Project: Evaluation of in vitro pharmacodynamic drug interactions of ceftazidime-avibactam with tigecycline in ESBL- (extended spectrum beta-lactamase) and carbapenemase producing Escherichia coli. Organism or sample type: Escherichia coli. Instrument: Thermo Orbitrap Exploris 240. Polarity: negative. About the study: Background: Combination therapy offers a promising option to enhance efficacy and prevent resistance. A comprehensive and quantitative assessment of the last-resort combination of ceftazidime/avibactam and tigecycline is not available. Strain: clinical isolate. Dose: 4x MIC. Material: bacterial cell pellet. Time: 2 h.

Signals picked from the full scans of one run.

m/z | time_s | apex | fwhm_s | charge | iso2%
166.055 | 41 | 7.3e4 | 3 | - | -
451.452 | 42 | 1.7e6 | 5 | 1 | 6
493.499 | 42 | 1.3e6 | 5 | 1 | -
449.437 | 42 | 9.2e5 | 5 | 1 | -
465.468 | 42 | 9.1e5 | 5 | 1 | -
535.546 | 42 | 8.4e5 | 5 | 1 | -
396.219 | 42 | 8.1e5 | 4 | 1 | -
577.593 | 42 | 5.2e5 | 6 | 1 | -
395.390 | 42 | 4.7e5 | 6 | - | -
533.530 | 42 | 3.9e5 | 5 | 1 | 29
310.275 | 42 | 3.7e5 | 4 | - | -
270.208 | 42 | 3.7e5 | 6 | - | -
599.530 | 42 | 3.4e5 | 4 | 1 | 42
393.375 | 42 | 3.1e5 | 4 | - | -
508.518 | 42 | 2.8e5 | 4 | - | -
426.360 | 42 | 2.8e5 | 4 | - | -
575.577 | 42 | 2.8e5 | 4 | 1 | -
425.307 | 42 | 2.8e5 | 4 | - | -
591.609 | 42 | 2.3e5 | 4 | - | -
421.406 | 42 | 2.1e5 | 4 | - | -
549.525 | 42 | 2.0e5 | 4 | - | -
443.248 | 42 | 1.9e5 | 4 | - | -
65.999 | 42 | 1.7e5 | 4 | - | -
527.338 | 42 | 1.7e5 | 4 | - | -
478.314 | 42 | 1.3e5 | 3 | - | -
429.359 | 42 | 1.3e5 | 3 | - | -
296.260 | 42 | 1.3e5 | 3 | - | -
399.312 | 42 | 1.3e5 | 3 | - | -
591.572 | 42 | 1.2e5 | 3 | - | -
617.624 | 42 | 1.2e5 | 3 | - | -
483.406 | 42 | 1.2e5 | 3 | - | -
442.391 | 42 | 1.1e5 | 4 | - | -
525.453 | 42 | 9.1e4 | 4 | - | -
365.343 | 43 | 2.2e6 | 6 | 1 | -
407.390 | 43 | 1.9e6 | 5 | 1 | -
381.375 | 43 | 1.7e6 | 5 | 1 | -
421.227 | 43 | 1.7e6 | 4 | 1 | -
423.421 | 43 | 1.0e6 | 5 | 1 | -
419.230 | 43 | 9.5e5 | 6 | 1 | -
396.349 | 43 | 7.7e5 | 5 | - | -
